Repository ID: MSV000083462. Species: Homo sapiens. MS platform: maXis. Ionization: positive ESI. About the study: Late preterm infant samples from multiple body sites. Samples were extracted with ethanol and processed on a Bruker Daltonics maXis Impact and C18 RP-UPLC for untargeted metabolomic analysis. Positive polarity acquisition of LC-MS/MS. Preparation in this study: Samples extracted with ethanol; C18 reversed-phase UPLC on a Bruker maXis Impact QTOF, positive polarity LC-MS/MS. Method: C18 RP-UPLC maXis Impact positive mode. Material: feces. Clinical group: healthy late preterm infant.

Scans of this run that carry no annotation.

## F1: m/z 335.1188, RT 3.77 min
(105.035,100)
(106.039,12)
(119.005,5)
(130.065,5)
(145.019,9)
(149.061,45)
(150.065,15)
(160.993,10)
(163.030,27)
(179.004,25)
(181.039,18)
(197.014,36)
(198.019,4)
(207.056,16)
(215.025,66)
(216.026,5)
(225.065,10)
(227.120,4)
(230.073,94)
(231.073,5)
(233.033,5)
(241.099,5)
(249.047,8)
(255.116,15)
(267.056,25)
(268.062,4)
(285.067,48)
(286.069,6)

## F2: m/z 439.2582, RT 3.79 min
(89.061,6)
(105.036,3)
(133.087,7)
(149.061,3)
(162.092,2)
(177.113,3)
(181.051,8)
(185.074,2)
(209.121,2)
(231.101,10)
(233.081,100)
(234.083,6)
(436.246,2)
(437.256,12)

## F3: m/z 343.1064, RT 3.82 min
(86.099,11)
(95.051,7)
(97.066,5)
(105.035,99)
(107.083,5)
(109.102,5)
(111.046,4)
(121.066,5)
(123.082,4)
(140.049,12)
(149.098,5)
(153.060,5)
(153.092,4)
(163.031,4)
(163.077,100)
(163.112,4)
(164.080,9)
(167.108,4)
(181.052,87)
(182.054,6)
(182.093,5)
(183.096,5)
(184.045,8)
(184.135,15)
(197.011,4)
(215.027,4)
(285.067,4)
(341.191,4)

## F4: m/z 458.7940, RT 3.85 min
(89.062,18)
(124.082,6)
(125.099,6)
(127.079,7)
(133.089,11)
(151.041,12)
(153.092,9)
(163.077,5)
(164.107,7)
(167.072,8)
(177.114,14)
(201.128,7)
(215.025,12)
(221.125,7)
(223.138,7)
(228.125,8)
(232.073,6)
(233.081,100)
(234.086,6)
(235.088,7)
(249.147,30)
(251.127,8)
(251.157,9)
(285.078,6)
(300.136,6)
(301.147,7)
(456.262,7)
(457.246,11)

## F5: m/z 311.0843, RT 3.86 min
(92.051,21)
(93.057,2)
(108.046,36)
(109.049,2)
(110.062,3)
(125.060,3)
(127.052,4)
(141.055,3)
(154.063,10)
(155.070,8)
(156.013,41)
(156.079,100)
(157.016,3)
(157.081,7)
(173.060,7)
(218.025,8)
(230.082,4)
(245.106,12)
(311.084,20)

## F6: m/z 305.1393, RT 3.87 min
(79.055,5)
(95.085,6)
(110.073,5)
(123.084,5)
(125.100,5)
(130.068,5)
(145.102,6)
(149.098,4)
(156.078,6)
(159.123,4)
(172.006,4)
(173.100,4)
(179.003,6)
(181.049,7)
(191.064,4)
(197.017,6)
(209.036,5)
(209.071,5)
(215.027,12)
(303.122,5)
(305.139,100)

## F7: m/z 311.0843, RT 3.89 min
(92.051,24)
(108.046,38)
(109.049,2)
(110.062,3)
(125.060,3)
(127.052,4)
(141.055,4)
(149.062,3)
(154.063,12)
(155.071,7)
(156.013,40)
(156.079,100)
(157.016,3)
(157.081,7)
(173.060,7)
(218.025,7)
(230.082,4)
(245.106,11)
(311.084,16)

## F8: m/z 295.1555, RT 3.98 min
(95.087,7)
(105.037,8)
(105.073,9)
(109.065,8)
(111.083,6)
(119.054,6)
(121.067,6)
(125.063,8)
(125.098,9)
(133.102,10)
(137.096,11)
(145.101,6)
(147.083,8)
(149.097,11)
(150.102,5)
(151.070,5)
(153.087,6)
(179.002,9)
(187.113,8)
(197.015,10)
(199.149,7)
(211.077,7)
(215.026,20)
(259.092,8)
(276.201,14)
(277.152,8)
(277.205,7)
(295.156,100)

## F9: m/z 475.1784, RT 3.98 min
(121.103,4)
(122.062,3)
(149.062,8)
(151.079,3)
(164.108,13)
(195.121,3)
(207.104,3)
(213.125,5)
(227.146,3)
(233.080,9)
(234.086,3)
(249.142,4)
(251.087,3)
(251.143,11)
(263.130,3)
(263.176,6)
(265.116,3)
(265.144,7)
(266.142,6)
(267.160,7)
(271.148,4)
(277.140,3)
(279.138,5)
(285.123,3)
(299.143,100)
(300.145,14)
(331.131,4)
(444.223,4)

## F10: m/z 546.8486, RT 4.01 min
(89.063,9)
(133.088,9)
(144.079,3)
(177.114,8)
(181.052,2)
(221.142,3)
(233.081,11)
(335.184,4)
(337.109,100)
(338.112,17)
(339.114,3)
(529.221,6)

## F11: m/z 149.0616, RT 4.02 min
(77.041,21)
(78.044,3)
(95.051,35)
(103.055,2)
(105.037,100)
(106.039,12)
(149.062,16)

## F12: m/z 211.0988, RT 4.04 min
(77.041,6)
(91.057,3)
(95.051,10)
(105.035,100)
(106.039,5)
(149.062,48)
(150.066,4)

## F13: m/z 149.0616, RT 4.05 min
(77.041,24)
(78.047,4)
(95.050,25)
(105.036,100)
(106.039,8)
(149.062,16)

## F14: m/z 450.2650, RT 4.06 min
(86.099,5)
(107.050,2)
(121.066,8)
(128.109,30)
(129.111,3)
(136.077,47)
(137.080,4)
(147.046,3)
(149.061,9)
(150.093,5)
(160.078,7)
(161.064,2)
(174.113,2)
(178.088,100)
(179.092,12)
(245.170,6)
(273.163,2)
(287.196,2)
(290.140,4)
(291.173,23)
(292.179,5)
(319.168,3)
(433.231,2)
(447.211,3)
(448.242,2)
(450.265,3)

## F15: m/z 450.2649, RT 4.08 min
(86.100,8)
(105.071,3)
(107.051,7)
(121.066,9)
(125.098,6)
(128.109,35)
(129.111,5)
(133.067,3)
(136.077,52)
(137.081,7)
(149.060,7)
(150.093,4)
(151.077,5)
(159.093,4)
(160.077,10)
(165.093,3)
(178.088,100)
(179.091,9)
(245.170,7)
(287.200,4)
(290.144,5)
(291.175,23)
(292.175,6)
(319.163,4)
(335.155,3)
(433.259,5)
(447.210,5)
(448.224,3)

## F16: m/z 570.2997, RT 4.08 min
(89.061,3)
(129.072,2)
(133.086,4)
(156.083,100)
(157.087,15)
(158.098,3)
(181.051,4)
(183.094,12)
(184.077,5)
(213.127,3)
(239.120,6)
(249.110,3)
(337.111,3)
(338.211,2)
(342.186,17)
(343.188,4)
(361.166,2)
(365.139,5)
(384.196,39)
(385.201,8)
(398.135,3)
(411.212,2)
(469.161,4)
(487.174,8)
(567.343,12)
(568.295,2)
(568.335,4)
(570.296,9)

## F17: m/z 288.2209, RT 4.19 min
(85.031,100)
(86.034,5)
(127.113,3)
(144.105,15)
(229.147,9)
(288.221,17)

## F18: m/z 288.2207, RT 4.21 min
(84.082,3)
(85.030,100)
(86.034,4)
(95.086,3)
(109.103,3)
(127.114,4)
(129.082,2)
(144.104,12)
(229.148,9)
(247.087,3)
(288.222,13)

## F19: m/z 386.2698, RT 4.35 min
(86.099,10)
(100.114,3)
(128.109,100)
(129.112,7)
(153.067,2)
(195.114,3)
(195.187,3)
(241.195,14)
(269.189,2)

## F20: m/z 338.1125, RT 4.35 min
(99.046,5)
(105.034,5)
(129.073,5)
(130.068,5)
(133.103,5)
(135.085,6)
(141.100,7)
(147.082,6)
(149.097,6)
(154.063,6)
(156.082,8)
(162.101,6)
(163.114,5)
(180.108,5)
(209.122,6)
(215.027,5)
(285.068,7)
(335.184,42)
(336.191,100)
(338.114,24)

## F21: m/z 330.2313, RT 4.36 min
(105.036,29)
(121.104,3)
(125.062,10)
(127.113,7)
(131.088,3)
(149.062,100)
(150.066,5)
(155.107,2)
(163.114,4)
(181.124,3)
(191.110,4)
(209.120,22)
(210.122,2)
(277.184,3)
(295.193,3)

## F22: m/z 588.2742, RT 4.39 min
(125.049,3)
(133.063,4)
(135.082,4)
(137.099,3)
(149.060,3)
(156.084,7)
(157.085,3)
(168.069,4)
(181.050,3)
(183.094,5)
(194.119,15)
(195.124,3)
(235.148,5)
(253.158,5)
(277.189,3)
(281.098,3)
(281.153,61)
(282.157,10)
(291.137,100)
(292.140,20)
(293.146,4)
(308.162,4)
(309.149,12)
(337.108,4)
(343.191,3)
(365.143,4)
(438.205,8)
(585.350,4)

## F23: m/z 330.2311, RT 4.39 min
(95.087,2)
(105.035,33)
(121.103,2)
(125.062,5)
(127.114,4)
(149.062,100)
(149.099,3)
(150.065,6)
(163.114,3)
(191.110,3)
(209.120,12)
(210.126,3)

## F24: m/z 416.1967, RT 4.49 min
(81.075,2)
(89.061,8)
(97.065,3)
(99.045,7)
(105.036,12)
(121.069,2)
(125.098,4)
(131.087,2)
(135.082,4)
(137.099,5)
(145.051,8)
(149.062,100)
(149.099,4)
(150.064,14)
(151.071,2)
(153.092,3)
(155.111,2)
(159.120,2)
(167.071,3)
(167.110,3)
(181.051,2)
(189.077,3)
(191.105,2)
(193.085,5)
(207.140,2)
(227.133,2)
(233.104,6)
(414.331,5)

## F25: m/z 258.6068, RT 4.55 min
(95.051,5)
(105.035,100)
(106.039,8)
(151.031,2)
(160.993,7)
(163.077,36)
(164.081,4)
(179.004,14)
(197.014,25)
(198.018,3)
(211.030,4)
(215.025,35)
(216.029,4)
(229.041,2)
(233.036,3)

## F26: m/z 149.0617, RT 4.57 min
(77.041,26)
(95.051,41)
(105.037,100)
(106.039,10)
(149.062,26)

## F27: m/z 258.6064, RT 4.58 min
(95.052,4)
(105.035,100)
(106.039,11)
(160.995,5)
(163.077,34)
(164.080,5)
(179.005,13)
(197.015,24)
(198.018,2)
(211.030,3)
(215.026,30)
(216.030,3)

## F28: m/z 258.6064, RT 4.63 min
(77.041,3)
(95.051,5)
(105.035,100)
(106.039,7)
(112.993,4)
(133.021,2)
(151.030,2)
(160.993,12)
(163.078,34)
(164.081,3)
(173.050,3)
(179.004,31)
(180.007,3)
(191.062,4)
(197.015,55)
(198.020,4)
(207.056,2)
(209.074,2)
(215.025,85)
(216.029,6)
(233.036,6)

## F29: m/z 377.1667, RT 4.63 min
(105.035,25)
(106.039,2)
(145.072,8)
(154.077,5)
(160.993,10)
(163.078,3)
(173.051,4)
(179.004,24)
(191.061,12)
(197.014,42)
(197.086,24)
(198.017,3)
(206.090,12)
(207.056,3)
(209.070,15)
(215.025,72)
(216.030,4)
(233.035,6)
(237.045,3)
(255.058,4)
(258.105,100)
(259.108,5)
(277.078,11)
(295.089,52)
(296.093,7)
(313.099,26)
(314.105,5)
(319.053,3)

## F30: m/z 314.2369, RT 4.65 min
(85.031,73)
(86.033,3)
(95.052,2)
(105.036,38)
(106.039,4)
(107.088,4)
(135.119,7)
(144.104,11)
(149.062,100)
(150.065,11)
(153.129,5)
(255.162,12)
(314.237,27)

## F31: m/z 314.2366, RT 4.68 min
(81.072,3)
(83.088,2)
(85.030,100)
(86.034,4)
(93.071,3)
(95.087,3)
(97.066,3)
(105.036,40)
(106.038,2)
(107.087,4)
(119.087,3)
(135.119,8)
(144.104,14)
(147.119,2)
(149.062,100)
(150.066,11)
(153.131,3)
(165.131,2)
(255.162,9)
(314.237,21)

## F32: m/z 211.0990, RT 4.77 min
(77.040,8)
(79.059,2)
(95.051,14)
(105.035,100)
(106.038,4)
(149.061,48)
(150.064,5)
(193.079,4)

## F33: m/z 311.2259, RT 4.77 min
(81.071,4)
(85.030,12)
(95.088,6)
(99.046,4)
(105.036,41)
(106.038,3)
(107.088,5)
(109.102,3)
(119.087,3)
(121.102,5)
(123.081,7)
(125.061,4)
(131.087,5)
(133.103,4)
(135.082,4)
(135.117,3)
(136.080,3)
(137.097,4)
(143.070,7)
(149.062,100)
(149.098,3)
(163.115,4)
(165.093,3)
(165.129,3)
(175.147,3)
(193.123,3)
(215.025,4)
(309.206,8)

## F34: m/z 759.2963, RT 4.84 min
(297.126,24)
(298.129,5)
(299.142,2)
(583.262,100)
(584.265,39)
(585.269,8)
(759.297,18)

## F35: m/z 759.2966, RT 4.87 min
(297.126,23)
(298.130,5)
(299.142,4)
(471.193,3)
(583.262,100)
(584.265,40)
(585.265,6)
(741.282,2)
(759.298,20)

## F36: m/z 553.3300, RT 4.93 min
(105.034,2)
(109.100,3)
(123.081,2)
(149.096,2)
(179.111,2)
(184.074,4)
(194.119,67)
(195.124,10)
(207.104,2)
(223.146,3)
(227.133,3)
(239.138,6)
(244.090,2)
(261.113,5)
(279.212,20)
(291.158,3)
(307.205,100)
(308.207,14)
(309.211,3)
(335.200,17)
(336.202,4)
(337.107,6)
(349.199,2)
(435.239,3)
(550.306,5)
(550.394,3)
(551.325,18)
(553.335,7)

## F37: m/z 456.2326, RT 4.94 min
(99.046,15)
(105.072,15)
(109.105,14)
(121.103,20)
(125.062,16)
(125.097,14)
(149.064,16)
(151.076,14)
(153.090,18)
(163.113,20)
(165.092,21)
(183.101,34)
(223.137,14)
(245.141,16)
(253.149,19)
(261.109,15)
(267.119,21)
(268.129,16)
(285.102,16)
(287.119,15)
(453.221,24)
(453.284,34)
(454.251,19)
(454.290,26)
(456.233,100)

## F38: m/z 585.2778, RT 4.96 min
(125.098,6)
(143.072,6)
(149.099,6)
(225.104,6)
(241.138,11)
(245.140,6)
(261.113,25)
(267.157,6)
(285.127,16)
(286.129,14)
(287.138,10)
(297.129,11)
(299.143,32)
(300.148,12)
(301.157,6)
(337.110,5)
(349.204,10)
(351.224,8)
(463.198,7)
(512.245,12)
(513.255,5)
(523.225,10)
(558.025,9)
(570.254,5)
(582.255,10)
(582.370,17)
(583.251,19)
(585.278,100)

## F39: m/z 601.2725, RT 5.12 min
(243.113,2)
(269.131,3)
(271.109,3)
(285.125,11)
(286.125,2)
(287.140,4)
(299.142,100)
(300.146,24)
(301.121,2)
(301.153,4)
(303.138,6)
(365.138,6)

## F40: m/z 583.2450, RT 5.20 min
(95.051,8)
(143.087,10)
(159.117,7)
(201.129,23)
(227.129,5)
(249.065,9)
(261.112,5)
(261.152,6)
(267.116,6)
(267.158,14)
(283.135,6)
(285.124,5)
(297.130,7)
(299.147,7)
(321.173,7)
(343.154,7)
(403.174,25)
(404.178,5)
(463.197,46)
(464.204,13)
(465.203,5)
(523.220,52)
(524.225,16)
(537.216,8)
(580.360,12)
(581.245,11)
(581.306,17)
(583.243,100)

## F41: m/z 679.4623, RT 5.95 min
(333.206,2)
(335.223,6)
(337.107,39)
(337.236,2)
(338.070,2)
(338.108,9)
(363.119,3)
(365.137,76)
(365.191,5)
(365.230,13)
(366.140,23)
(366.234,4)
(367.145,4)
(367.210,16)
(368.212,3)
(369.190,2)
(381.141,2)
(677.334,4)
(677.391,5)
(677.441,6)
(679.462,100)

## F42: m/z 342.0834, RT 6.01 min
(77.041,4)
(95.051,6)
(95.086,3)
(105.034,100)
(106.038,6)
(109.102,3)
(149.060,59)
(150.063,5)
(150.984,19)
(151.989,2)
(163.075,12)
(168.996,8)
(176.999,4)
(194.974,3)
(195.010,11)
(210.990,2)
(212.985,17)
(220.990,4)
(230.995,6)
(239.000,22)
(240.004,3)
(257.010,5)
(265.014,6)
(283.027,20)
(284.029,2)

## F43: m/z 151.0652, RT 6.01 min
(77.040,25)
(78.043,3)
(95.050,32)
(96.053,3)
(105.036,100)
(106.039,17)
(149.060,17)

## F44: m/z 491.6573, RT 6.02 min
(105.034,40)
(106.037,3)
(149.060,60)
(150.063,7)
(179.002,4)
(184.074,7)
(197.012,7)
(215.023,11)
(267.054,6)
(273.078,2)
(285.065,9)
(334.097,100)
(335.100,13)
(345.066,3)
(371.082,13)
(372.085,3)
(389.091,9)
(475.108,29)
(476.111,8)

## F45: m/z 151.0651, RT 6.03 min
(77.040,26)
(78.043,3)
(95.050,32)
(96.053,4)
(105.036,100)
(106.039,17)
(149.060,18)

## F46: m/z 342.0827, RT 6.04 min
(77.040,3)
(95.050,7)
(105.034,100)
(106.037,9)
(109.102,3)
(149.060,64)
(150.063,5)
(150.985,19)
(151.988,2)
(163.075,15)
(164.079,2)
(168.994,8)
(177.001,3)
(194.973,3)
(195.011,11)
(212.983,17)
(213.022,2)
(213.988,2)
(220.989,5)
(230.995,6)
(238.999,18)
(240.006,2)
(265.012,5)
(283.025,23)

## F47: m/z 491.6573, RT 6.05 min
(105.034,40)
(106.038,3)
(149.060,62)
(150.064,7)
(179.002,4)
(184.073,6)
(197.012,7)
(215.023,11)
(267.054,6)
(273.078,3)
(285.065,8)
(334.097,100)
(335.100,12)
(336.095,2)
(345.065,3)
(371.081,12)
(372.085,2)
(389.091,9)
(475.108,28)
(476.111,8)

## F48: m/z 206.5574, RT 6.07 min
(77.040,15)
(95.050,17)
(105.034,97)
(106.040,6)
(135.090,6)
(150.983,8)
(160.989,18)
(168.994,6)
(169.998,6)
(179.001,50)
(180.007,6)
(197.012,100)

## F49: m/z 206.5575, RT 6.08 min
(56.970,4)
(77.039,11)
(95.049,17)
(105.035,100)
(106.039,5)
(117.002,4)
(150.984,6)
(160.991,29)
(165.995,4)
(168.992,5)
(179.003,46)
(197.011,49)

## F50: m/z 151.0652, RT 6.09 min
(77.040,26)
(78.044,3)
(95.050,34)
(96.054,4)
(105.036,100)
(106.038,18)
(149.060,17)

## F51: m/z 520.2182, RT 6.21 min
(86.098,2)
(105.034,7)
(125.000,5)
(149.060,57)
(150.064,6)
(184.073,100)
(185.077,9)
(193.087,4)
(337.130,2)
(517.310,2)
